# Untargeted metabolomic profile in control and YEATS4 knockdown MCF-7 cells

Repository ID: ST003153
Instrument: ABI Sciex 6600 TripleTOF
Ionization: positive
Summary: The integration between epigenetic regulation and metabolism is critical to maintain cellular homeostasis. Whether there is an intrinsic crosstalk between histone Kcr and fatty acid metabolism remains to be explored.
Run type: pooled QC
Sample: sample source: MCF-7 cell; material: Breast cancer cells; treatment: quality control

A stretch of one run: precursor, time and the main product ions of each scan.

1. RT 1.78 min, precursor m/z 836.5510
184.0808:100 262.0677:6 695.5856:3 834.0627:3 86.0991:2 185.0909:2 186.0826:2 226.2240:2 316.1237:2 459.2971:2 578.1816:2 627.5605:2 679.5814:2 691.4220:2 818.5541:2 561.5187:1 563.5386:1 563.8222:1 565.5053:1 574.9825:1 575.7275:1 576.1423:1 576.5000:1 577.5499:1 581.4337:1 590.2778:1 599.5293:1 607.1166:1

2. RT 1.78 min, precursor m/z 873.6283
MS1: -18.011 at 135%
836.6583:100 184.0808:17 58.8940:11 485.7905:11 539.7413:11 573.1912:11 598.5112:11 600.5379:11 730.5591:11 752.5370:11 211.8004:6 215.8694:6 220.2127:6 227.0745:6 229.2142:6 233.0558:6 236.7584:6 246.0158:6 253.8809:6 256.0239:6 257.7674:6 262.0540:6 276.8608:6 278.7605:6 282.1024:6 288.1083:6 349.2656:6 382.7576:6

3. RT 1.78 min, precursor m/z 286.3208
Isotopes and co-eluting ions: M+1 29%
243.1044:100 286.3251:60 186.1061:40 215.1149:40 242.0822:40 257.1141:40 55.0484:20 62.0634:20 72.0884:20 95.0511:20 110.8830:20 130.0678:20 135.0855:20 136.8406:20 145.1331:20 158.0823:20 159.0698:20 169.0739:20 172.1043:20 197.0841:20 203.2397:20 211.1653:20 213.0770:20 223.0860:20 227.1153:20 235.9617:20 251.1882:20 255.1843:20

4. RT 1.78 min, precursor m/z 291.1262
144.0465:100 243.2666:100 41.0384:50 57.0707:50 71.0493:50 76.0234:50 83.0890:50 88.0783:50 93.0572:50 95.0881:50 99.0577:50 106.0604:50 116.0261:50 123.0613:50 125.0979:50 151.0502:50 159.1017:50 165.0378:50 189.0800:50 197.8326:50 206.8843:50 212.1140:50 217.7530:50 243.0957:50 61.9538:43 203.0755:43 204.9201:43 205.0871:43

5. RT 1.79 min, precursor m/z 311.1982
101.0609:100 136.0673:100 149.0979:100 208.1111:100 209.1179:100 223.9811:100 57.0696:50 69.0708:50 81.0697:50 87.0526:50 95.0621:50 111.0562:50 123.0582:50 128.0641:50 153.0518:50 168.0758:50 177.0528:50 181.0621:50 182.0638:50 193.0896:50 199.0938:50 210.1821:50 225.0698:50 228.9255:50 232.1005:50 237.1679:50 254.1593:50 255.1439:50

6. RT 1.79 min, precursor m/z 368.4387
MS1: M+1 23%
368.4383:100 57.0707:8 87.0460:8 150.0639:8 43.0162:4 43.9196:4 48.9237:4 60.0854:4 85.9872:4 93.0517:4 101.0538:4 119.1378:4 134.0649:4 156.0480:4 167.1133:4 180.0706:4 243.9049:4 246.1465:4 254.9306:4 279.3246:4 285.9091:4 299.2375:4 310.2105:4 311.2188:4 311.3403:4 342.7963:4 237.0835:3 239.9942:3

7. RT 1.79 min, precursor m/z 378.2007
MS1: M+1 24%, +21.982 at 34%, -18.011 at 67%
74.0610:100 134.0828:74 179.1120:60 300.1694:60 368.4355:60 135.0823:45 199.1136:45 342.1773:45 116.0745:30 139.0888:30 144.0668:30 183.0835:30 217.1272:30 227.1090:30 56.0518:15 86.9647:15 120.0677:15 126.0554:15 160.1013:15 165.1100:15 167.0842:15 172.1006:15 173.0939:15 177.1500:15 181.1112:15 185.0876:15 195.7822:15 200.8127:15

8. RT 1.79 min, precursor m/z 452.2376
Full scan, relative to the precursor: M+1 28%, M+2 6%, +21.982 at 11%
120.0831:100 279.1743:13 86.1019:10 104.0582:10 146.0675:10 132.1065:6 311.2634:6 417.1951:6 50.0239:3 64.9946:3 74.0646:3 74.9964:3 98.0601:3 113.0630:3 150.0466:3 168.0721:3 170.1097:3 174.0567:3 207.0784:3 217.1251:3 233.1679:3 264.9954:3 284.9167:3 286.8889:3 300.1743:3 307.2153:3 310.7083:3 316.1496:3

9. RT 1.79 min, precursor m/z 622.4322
184.0813:100 622.4325:64 120.0862:17 468.3327:11 169.0647:6 199.0343:6 216.1984:6 233.7477:6 275.7799:6 279.1790:6 390.1849:6 410.2233:6 427.5145:6 444.2231:6 446.0259:6 463.3461:6 467.8675:6 469.7785:6 486.7338:6 498.7660:6 510.7672:6 535.9424:6 550.5677:6 589.5557:6 600.6669:6 603.4843:6 361.2442:5 367.3789:5

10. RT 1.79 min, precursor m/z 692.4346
184.0794:100 551.5211:2 86.0993:2

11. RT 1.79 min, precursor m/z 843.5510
810.6384:100 184.0756:25 702.5582:9 59.9819:4 129.8307:4 185.0799:4 218.0082:4 285.8354:4 416.8766:4 443.3616:4 453.8660:4 465.7663:4 473.2085:4 552.5249:4 559.4673:4 588.4949:4 618.8963:4 627.5515:4 629.5669:4 669.4837:4 751.4984:4 758.6077:4 779.6422:4 832.1705:4 504.3589:4 505.2399:4 589.2656:4 589.7570:4

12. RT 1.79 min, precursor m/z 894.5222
51.9242:100 241.1189:100 397.0662:100 585.9986:100 780.5449:100 796.5514:100 809.6823:100 184.0489:50 194.2044:50 199.8838:50 213.8183:50 233.1722:50 253.7585:50 259.1214:50 270.0570:50 279.8698:50 286.0802:50 292.2602:50 298.7661:50 304.8232:50 442.7463:50 618.4419:50 702.4837:50 715.7240:50 716.9013:50 721.5408:50 722.5567:50 724.1102:50

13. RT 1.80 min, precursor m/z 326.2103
57.0728:100 88.0414:68 59.0528:41 85.0333:27 91.0589:27 97.0704:27 111.0799:27 114.0395:27 117.1003:27 127.0435:27 129.8579:27 138.1209:27 150.0656:27 183.1216:27 192.1125:27 206.1229:27 209.1301:27 220.1799:27 224.1367:27 238.0539:27 244.2496:27 252.1335:27 267.2743:27 280.1920:27 286.9913:27 141.1667:14 143.0850:14 144.0432:14

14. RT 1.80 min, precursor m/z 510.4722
85.0294:100 339.3029:58 60.0799:44 338.2889:44 44.0687:29 69.0264:29 81.0697:29 89.0584:29 89.8959:29 216.1653:29 265.2632:29 272.2810:29 396.6714:29 412.7348:29 419.2558:29 451.4052:29 457.1143:29 459.1929:29 476.2123:29 299.8627:15 302.0105:15 302.3574:15 304.9705:15 306.0464:15 307.1858:15 307.9868:15 308.2236:15 309.3300:15

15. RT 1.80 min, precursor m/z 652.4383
635.4057:100 89.0610:72 133.0888:65 184.0813:61 177.1182:45 185.0837:45 173.1420:34 186.0793:34 147.1208:22 175.1003:22 195.1299:22 221.1527:22 267.2812:22 309.2039:22 371.2437:22 477.0745:22 491.8320:22 510.4751:22 551.6003:22 557.6604:22 594.6956:22 342.3229:12 344.3436:12 350.7731:12 350.9099:12 351.0706:12 351.2786:12 351.9822:12

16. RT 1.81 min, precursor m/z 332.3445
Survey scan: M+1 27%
332.3436:100 240.2790:85 91.0573:82 98.9890:22 58.0665:17 60.0439:17 207.0375:13 43.0557:9 44.0500:9 71.0882:9 73.0280:9 74.0125:9 80.9734:9 101.0565:9 165.0808:9 177.8893:9 213.0951:9 219.1006:9 226.1100:9 226.8163:9 251.0830:9 258.2777:9 265.9429:9 269.0896:9 270.0842:9 284.3068:9 286.1438:9 289.1231:9

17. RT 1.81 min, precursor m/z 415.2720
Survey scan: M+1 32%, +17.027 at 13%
169.1028:100 141.1063:41 70.0658:37 86.0991:24 134.0842:24 247.1768:17 282.1922:14 229.1611:12 157.1381:8 300.2053:7 185.1350:4 397.2614:4 144.0698:3 415.2733:2 237.1696:2 254.1947:2 116.0788:1 74.0657:1 119.0946:1 184.0733:1 280.1021:1 318.2163:1 328.2010:1

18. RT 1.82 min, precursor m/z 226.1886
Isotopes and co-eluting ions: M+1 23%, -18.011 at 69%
95.0907:100 120.0644:100 41.0401:50 53.9093:50 57.0706:50 60.9226:50 67.0602:50 69.0718:50 79.0563:50 83.0645:50 86.0496:50 89.0635:50 92.0254:50 93.0746:50 107.0888:50 114.0407:50 138.0414:50 140.0299:50 144.0597:50 149.0221:50 153.0741:50 155.8477:50 158.9845:50 181.0863:50 42.0300:43 44.0528:43 44.9179:43 153.8314:43

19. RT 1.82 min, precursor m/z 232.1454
44.0509:100 86.9803:100 112.9911:100 131.0053:100 41.0383:50 42.0355:50 45.0489:50 56.9655:50 58.9965:50 69.0344:50 72.0751:50 80.0578:50 81.0404:50 82.0595:50 84.0614:50 86.1069:50 98.9750:50 101.0197:50 104.0694:50 107.0539:50 116.0516:50 123.0595:50 130.0724:50 137.0672:50 144.0597:50 146.0791:50 151.0741:50 174.1176:50

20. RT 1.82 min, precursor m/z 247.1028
136.0654:100 130.0676:11 202.0629:11 41.0383:5 43.0548:5 45.0338:5 58.9954:5 60.9863:5 68.8932:5 69.0309:5 81.0695:5 82.0748:5 87.0655:5 117.0453:5 118.0662:5 128.0559:5 143.1738:5 143.9602:5 146.0417:5 148.0715:5 151.8715:5 152.0360:5 165.1494:5 171.0583:5 189.8476:5 230.0768:5 231.0606:5 233.1632:5

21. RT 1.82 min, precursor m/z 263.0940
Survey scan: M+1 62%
132.0868:100 190.0665:80 174.0453:60 86.0131:40 136.0720:40 143.0763:40 145.0837:40 176.0646:40 183.1003:40 189.1086:40 192.0498:40 219.0943:40 235.0985:40 263.0949:40 64.0013:20 67.0464:20 77.0462:20 78.9888:20 93.0529:20 97.0743:20 113.0374:20 115.0590:20 118.0632:20 122.8647:20 130.0708:20 135.0804:20 144.0715:20 146.0570:20

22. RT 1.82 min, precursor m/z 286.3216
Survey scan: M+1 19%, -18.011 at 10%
243.0996:100 257.1204:80 71.0871:60 83.0901:60 89.0622:60 215.1103:60 268.3202:60 43.0567:40 57.0685:40 62.0632:40 186.1077:40 44.0556:20 45.0348:20 55.0535:20 60.0461:20 69.0730:20 77.9704:20 85.1031:20 87.9621:20 95.0619:20 97.1297:20 98.0961:20 100.0784:20 105.0423:20 109.0964:20 136.0130:20 145.0770:20 153.0584:20

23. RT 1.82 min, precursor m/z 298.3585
136.0654:100 298.3551:10 61.0115:6 75.0267:3 97.0328:2 119.0379:1

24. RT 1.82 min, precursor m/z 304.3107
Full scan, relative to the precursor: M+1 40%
136.0671:100 91.0546:62 304.3125:43 298.3624:38 212.2445:32 58.0665:25 243.1083:19 119.0425:13 122.0855:13 257.1114:13 288.9846:13 43.0631:6 47.0323:6 61.0137:6 69.0753:6 71.9690:6 73.0676:6 80.0541:6 86.0952:6 97.0107:6 106.0645:6 106.9623:6 109.9671:6 111.1211:6 113.0628:6 114.0347:6 121.9535:6 137.0936:6

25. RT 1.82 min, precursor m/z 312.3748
312.3745:100 57.0706:11 304.3076:11 73.0304:7 232.1086:7 294.3295:7 44.0518:4 46.9167:4 55.0566:4 60.0820:4 71.0859:4 91.0587:4 99.1023:4 103.0740:4 107.0757:4 120.0859:4 129.8513:4 134.9203:4 136.0654:4 141.9204:4 142.8243:4 154.0493:4 159.0802:4 163.1239:4 182.0976:4 208.8899:4 210.0982:4 211.2282:4

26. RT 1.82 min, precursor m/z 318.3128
60.0450:100 282.2938:39 312.3745:31 42.0364:16 67.0545:16 71.0551:16 81.0708:16 82.0748:16 97.1006:16 147.0830:16 148.0920:16 238.2725:16 264.2793:16 56.0496:8 57.0706:8 72.0417:8 74.0645:8 83.0914:8 85.0953:8 91.0546:8 95.0893:8 101.0211:8 102.0152:8 103.9849:8 107.0510:8 120.0967:8 163.1526:8 191.1141:8

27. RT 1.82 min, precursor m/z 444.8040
293.1949:100 321.2268:100 71.0847:50 86.0978:50 100.9463:50 111.0574:50 119.0977:50 128.8890:50 147.0744:50 149.0358:50 156.0723:50 160.0316:50 161.1322:50 161.9181:50 167.0894:50 178.0806:50 179.8912:50 184.0790:50 185.1292:50 239.0867:50 255.3028:50 282.2914:50 284.1077:50 284.9872:50 288.7385:50 319.2048:50 339.2143:50 341.0233:50

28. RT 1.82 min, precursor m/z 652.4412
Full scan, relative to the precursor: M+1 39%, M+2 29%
133.0901:100 635.3973:60 89.0635:40 177.1160:40 184.0809:40 45.0367:20 74.9743:20 83.0235:20 107.0845:20 116.9025:20 122.0187:20 148.9895:20 185.0853:20 213.0089:20 244.7721:20 251.0207:20 265.1757:20 274.3063:20 309.1984:20 314.2427:20 315.1153:20 340.8728:20 350.1515:20 378.9319:20 391.4565:20 407.7839:20 465.8503:20 480.8073:20

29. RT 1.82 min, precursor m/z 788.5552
184.0829:100 185.0815:20 186.0808:7 647.5240:4 86.1004:2 337.2912:2 339.3152:2 652.5834:2 745.5103:2 770.6296:2 786.1799:2 46.9889:1 60.0798:1 164.0100:1 173.1250:1 198.0398:1 204.8352:1 206.0660:1 217.0895:1 219.2171:1 235.0576:1 251.7248:1 272.3407:1 309.7843:1 332.0491:1 347.9276:1 365.0035:1 399.3538:1

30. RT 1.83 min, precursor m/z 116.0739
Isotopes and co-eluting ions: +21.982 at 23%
70.0658:100 73.0520:27 44.0509:22 43.0207:19 56.0496:13 116.0743:13 42.0337:10 53.0399:10 55.0191:10 41.0275:6 57.0377:6 58.0644:6 72.0441:6 87.0432:6 88.0769:6 98.0655:6 100.9972:6 40.0059:3 51.0759:3 59.0365:3 60.0352:3 61.0104:3 62.0666:3 62.9443:3 68.0501:3 71.0338:3 74.0585:3 80.0503:3
